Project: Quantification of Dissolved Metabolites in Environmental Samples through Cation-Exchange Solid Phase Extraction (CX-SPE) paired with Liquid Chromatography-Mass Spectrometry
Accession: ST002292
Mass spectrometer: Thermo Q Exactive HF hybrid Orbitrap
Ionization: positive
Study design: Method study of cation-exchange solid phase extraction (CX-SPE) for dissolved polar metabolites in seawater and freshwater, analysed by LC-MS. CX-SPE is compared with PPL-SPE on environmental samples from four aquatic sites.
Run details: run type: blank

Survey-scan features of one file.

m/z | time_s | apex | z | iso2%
149.118 | 473 | 1.5e4 | - | -
218.970 | 474 | 1.0e5 | - | -
171.040 | 474 | 3.1e4 | - | -
259.997 | 474 | 2.6e4 | - | -
298.177 | 474 | 2.6e4 | - | -
294.134 | 474 | 2.0e4 | - | -
244.118 | 474 | 2.0e4 | - | -
167.118 | 474 | 1.9e4 | - | -
291.112 | 475 | 1.3e5 | - | -
250.107 | 475 | 2.7e4 | - | -
134.072 | 475 | 2.2e4 | - | -
167.082 | 475 | 1.9e4 | - | -
288.144 | 475 | 1.8e4 | - | -
105.045 | 476 | 1.1e5 | - | -
430.058 | 476 | 7.9e4 | - | -
641.146 | 476 | 6.3e4 | - | -
155.054 | 476 | 4.8e4 | - | -
437.612 | 476 | 4.4e4 | - | -
182.081 | 476 | 3.4e4 | - | -
232.137 | 476 | 3.0e4 | - | -
229.094 | 476 | 2.7e4 | - | -
183.966 | 476 | 1.8e4 | - | -
543.156 | 477 | 4.2e4 | - | -
315.158 | 477 | 3.1e4 | - | -
84.081 | 477 | 2.6e4 | - | -
102.067 | 477 | 2.0e4 | - | -
217.107 | 477 | 1.8e4 | - | -
112.062 | 478 | 4.2e4 | - | -
122.060 | 478 | 2.2e4 | - | -
210.058 | 478 | 1.8e4 | - | -
103.087 | 479 | 1.1e5 | - | -
166.108 | 479 | 3.2e4 | - | -
139.075 | 479 | 1.8e4 | - | -
67.030 | 479 | 1.8e4 | - | -
198.186 | 480 | 2.6e4 | - | -
551.211 | 481 | 3.3e4 | - | -
462.143 | 481 | 2.7e4 | - | -
82.049 | 481 | 2.4e4 | - | -
185.129 | 481 | 2.3e4 | - | -
127.062 | 481 | 2.2e4 | - | -
